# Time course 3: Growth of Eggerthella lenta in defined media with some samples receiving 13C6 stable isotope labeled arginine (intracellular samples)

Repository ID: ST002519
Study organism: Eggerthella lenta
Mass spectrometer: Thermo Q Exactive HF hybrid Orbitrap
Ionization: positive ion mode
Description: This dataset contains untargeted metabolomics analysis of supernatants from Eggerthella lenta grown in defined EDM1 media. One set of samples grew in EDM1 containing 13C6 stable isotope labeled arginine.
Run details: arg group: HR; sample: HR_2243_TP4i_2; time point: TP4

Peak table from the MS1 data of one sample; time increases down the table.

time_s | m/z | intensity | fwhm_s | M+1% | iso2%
79 | 98.514 | 6.8e4 | 7 | - | -
79 | 213.078 | 5.6e4 | 5 | - | -
79 | 373.887 | 1.9e5 | 5 | - | -
79 | 223.155 | 1.3e5 | 5 | - | -
79 | 249.976 | 1.3e5 | 4 | - | -
79 | 98.060 | 8.1e4 | 18 | - | -
79 | 337.122 | 7.8e4 | 3 | - | -
79 | 130.098 | 7.6e4 | 4 | - | -
79 | 122.964 | 6.0e4 | 5 | - | -
80 | 355.877 | 4.6e5 | 6 | - | -
80 | 209.946 | 3.6e5 | 5 | - | -
80 | 291.999 | 3.6e5 | 4 | - | -
80 | 464.891 | 3.4e5 | 3 | - | -
80 | 330.301 | 2.9e5 | 9 | - | -
80 | 196.159 | 2.6e5 | 37 | - | -
80 | 115.097 | 2.5e5 | 5 | - | -
80 | 115.960 | 2.3e5 | 5 | - | -
80 | 248.978 | 2.2e5 | 3 | - | -
80 | 394.908 | 2.0e5 | 4 | 39 | -
80 | 156.986 | 1.9e5 | 4 | - | -
80 | 154.967 | 1.3e5 | 37 | - | -
80 | 254.969 | 1.3e5 | 5 | - | -
80 | 532.878 | 1.1e5 | 3 | - | -
80 | 227.957 | 1.0e5 | 3 | - | -
80 | 427.807 | 9.1e4 | 4 | - | -
80 | 294.000 | 9.0e4 | 4 | - | -
80 | 323.030 | 7.1e4 | 2 | - | -
80 | 400.899 | 7.0e4 | 4 | - | -
80 | 339.137 | 6.4e5 | 2 | - | -
80 | 180.175 | 3.2e5 | 2 | - | -
80 | 208.170 | 3.1e5 | 2 | - | -
80 | 142.004 | 2.7e5 | 7 | - | -
80 | 198.177 | 2.6e5 | 5 | - | -
80 | 61.047 | 2.5e5 | 2 | - | -
80 | 298.110 | 2.4e5 | 2 | - | -
80 | 227.165 | 1.9e5 | 2 | - | -
80 | 61.048 | 1.9e5 | 2 | - | -
80 | 120.104 | 1.1e5 | 19 | - | -
80 | 91.054 | 9.0e4 | 7 | - | -
80 | 119.071 | 6.6e4 | 20 | - | -
